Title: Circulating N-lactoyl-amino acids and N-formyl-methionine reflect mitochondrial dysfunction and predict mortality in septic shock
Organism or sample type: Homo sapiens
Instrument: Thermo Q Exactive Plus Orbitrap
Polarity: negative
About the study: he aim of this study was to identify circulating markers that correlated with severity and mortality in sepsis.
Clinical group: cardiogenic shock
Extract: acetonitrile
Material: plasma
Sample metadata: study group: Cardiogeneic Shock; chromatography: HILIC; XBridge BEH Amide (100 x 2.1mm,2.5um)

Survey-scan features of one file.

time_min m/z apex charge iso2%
6.20 89.025 7.0e5 - -
6.24 311.169 3.1e4 - -
6.24 325.184 2.9e4 - -
6.28 172.958 2.2e6 - -
6.28 347.003 1.4e5 - -
6.28 77.016 2.9e4 - -
6.28 370.981 2.5e4 - -
6.31 348.999 5.4e4 - -
6.31 351.998 3.9e4 - -
6.33 368.986 2.9e4 - -
6.35 192.973 2.4e4 - -
6.37 172.958 2.4e6 - -
6.39 141.012 2.7e4 - -
6.44 91.030 1.9e5 - -
6.44 417.038 7.2e4 1 -
6.44 234.872 2.9e4 - -
6.44 239.872 2.4e4 - -
6.46 313.053 3.9e5 1 16
6.46 335.035 1.3e5 1 15
6.46 240.871 4.9e4 - -
6.46 499.041 4.2e4 - -
6.46 288.998 2.5e4 - -
6.46 431.023 2.5e4 - -
6.48 233.078 2.2e5 - -
6.48 215.068 1.7e5 - -
6.48 255.060 1.5e5 - -
6.48 277.042 1.1e5 - -
6.48 359.045 5.3e4 - -
6.48 237.871 3.7e4 - -
6.50 285.990 1.3e5 - -
6.50 132.030 7.1e4 - -
6.50 154.062 6.9e4 - -
6.50 173.009 3.9e4 - -
6.50 238.870 3.6e4 - -
6.50 156.023 2.3e4 - -
6.53 88.988 1.8e5 - -
6.55 116.929 1.3e6 - -
6.55 141.023 2.7e4 - -
6.57 364.951 4.5e4 - -
6.57 221.031 3.2e4 - -
6.59 96.960 1.1e6 - -
6.59 200.945 3.6e5 - -
6.59 118.942 2.9e5 - -
6.59 282.948 1.3e5 - -
6.59 240.938 7.2e4 - -
6.59 178.963 6.1e4 - -
6.59 322.941 5.2e4 - -
6.59 98.956 5.0e4 - -
6.59 216.910 3.9e4 - -
6.59 238.892 3.6e4 - -
6.59 216.919 3.3e4 - -
6.59 298.922 3.1e4 - -
6.61 260.874 4.9e4 - -
6.61 342.998 3.5e4 - -
6.61 365.988 2.8e4 - -
6.64 344.006 6.8e4 - -
6.64 201.026 4.0e4 - -
6.64 77.016 2.3e4 - -
6.68 172.958 2.9e6 - -
6.70 89.025 7.2e5 - -
6.70 74.025 6.3e4 - -
6.72 175.072 2.4e4 - -
6.75 515.018 6.2e4 - -
6.75 167.066 3.8e4 - -
6.75 555.011 2.4e4 - -
6.75 141.011 2.4e4 - -
6.75 164.513 2.3e4 - -
6.77 329.031 9.0e5 1 2
6.77 351.013 4.3e5 1 -
6.77 164.012 2.4e5 - -
6.77 133.014 2.0e5 - -
6.77 433.015 1.7e5 1 -
6.77 136.033 1.4e5 - -
6.77 291.084 7.8e4 - -
6.77 161.046 7.7e4 - -
6.77 366.986 3.6e4 - -
6.77 473.008 3.0e4 - -
6.77 448.991 2.9e4 - -
6.88 172.958 3.1e6 - -
6.88 141.022 2.4e4 - -
6.94 141.011 2.5e4 - -
6.94 172.950 2.3e4 - -
7.01 172.958 3.2e6 - -
7.01 91.030 1.9e5 - -
7.08 156.991 4.4e5 - -
7.10 89.025 7.3e5 - -
7.12 172.958 3.4e6 - -
7.14 115.004 4.4e4 - -
7.14 95.981 2.4e4 - -
7.23 311.169 4.0e4 - -
7.25 89.025 7.5e5 - -
7.25 129.019 6.6e4 - -
7.28 88.041 3.8e4 - -
7.28 141.012 2.3e4 - -
7.30 91.030 1.9e5 - -
7.34 172.958 3.6e6 - -
7.34 325.185 4.1e4 - -
7.39 172.951 2.6e4 - -
7.61 172.951 2.8e4 - -
7.63 358.946 3.4e4 - -
7.80 196.984 5.1e4 - -
7.89 172.951 2.9e4 - -
7.91 165.019 1.1e5 1 -
7.94 276.943 3.2e4 - -
8.07 141.023 2.3e4 - -
8.09 172.958 4.1e6 - -
8.09 89.025 7.8e5 - -
8.13 141.012 2.5e4 - -
8.13 311.169 2.3e4 - -
8.18 114.980 4.5e4 - -
8.18 172.951 2.9e4 - -
8.27 172.958 4.2e6 - -
8.27 89.025 7.7e5 - -
8.31 145.098 2.7e4 - -
8.31 141.011 2.3e4 - -
8.38 248.987 3.0e4 - -
8.38 330.990 2.4e4 - -
8.44 195.051 3.6e4 - -
8.55 172.966 2.7e4 - -
8.66 172.958 4.6e6 - -
8.80 116.929 1.1e6 - -
8.86 172.965 3.2e4 - -
8.88 89.025 8.4e5 - -
8.93 172.958 4.6e6 - -
8.93 346.000 2.3e4 - -
8.95 156.991 5.0e5 - -
8.97 543.968 2.9e4 - -
9.02 461.965 4.2e4 - -
9.04 342.000 7.2e4 - -
9.06 172.958 4.7e6 - -
9.08 508.001 2.5e4 - -
9.08 311.169 2.5e4 - -
9.10 343.995 1.1e6 - -
9.13 425.998 5.6e4 - -
9.15 172.883 2.3e4 - -
9.21 116.929 1.2e6 - -
9.21 74.025 5.6e4 - -
9.24 89.025 8.3e5 - -
9.24 344.999 1.2e5 - -
9.39 350.861 3.3e4 - -
9.48 74.025 5.4e4 - -
9.52 172.958 4.6e6 1 -
9.59 172.965 2.9e4 - -
9.61 91.030 1.7e5 - -
9.63 340.924 5.5e4 - -
9.70 74.025 5.7e4 - -
9.77 172.952 3.0e4 - -
9.77 294.179 2.6e4 - -
9.79 172.966 2.8e4 - -
10.01 172.950 3.2e4 - -
10.01 172.965 2.9e4 - -
10.07 141.011 2.3e4 - -
10.10 172.950 2.9e4 - -
10.16 313.931 1.1e5 - -
10.18 89.025 8.6e5 - -
10.18 278.001 5.5e4 - -
10.18 172.952 3.3e4 - -
10.29 116.929 1.2e6 - -
10.45 74.025 5.1e4 - -
10.45 172.966 2.7e4 - -
10.51 74.025 5.2e4 - -
10.54 172.958 4.3e6 - -
10.58 122.025 9.3e4 - -
10.67 91.030 1.5e5 - -
10.67 172.951 3.1e4 - -
10.67 325.184 2.2e4 - -
10.69 89.025 9.0e5 - -
10.80 247.990 5.7e4 - -
10.98 147.030 4.0e4 - -
11.00 172.951 3.1e4 - -
11.04 200.955 2.4e4 - -
11.09 172.951 3.0e4 - -
11.18 122.025 9.5e4 - -
11.18 380.935 2.7e4 - -
11.22 172.958 4.4e6 1 -
11.22 89.025 9.2e5 - -
11.31 172.958 4.3e6 1 -
11.31 89.025 9.3e5 - -
11.33 91.030 1.3e5 - -
11.33 74.025 5.0e4 - -
11.33 278.932 3.7e4 - -
11.37 282.958 1.0e5 - -
11.37 172.965 2.8e4 - -
11.42 156.991 5.4e5 - -
11.51 122.025 8.9e4 - -
11.53 360.935 2.7e4 - -
11.55 172.966 2.8e4 - -
11.59 74.025 5.1e4 - -
11.62 260.976 1.1e5 - -
11.66 325.184 2.4e4 - -
11.68 116.972 6.1e4 - -
11.77 172.958 4.2e6 1 -
11.77 89.025 9.5e5 - -
11.77 364.961 5.6e4 - -
11.79 156.991 5.9e5 1 -
11.79 178.973 3.0e5 - -
11.79 116.972 6.8e4 - -
11.86 96.970 7.2e5 - -
11.86 91.030 1.3e5 - -
11.86 298.932 4.8e4 - -
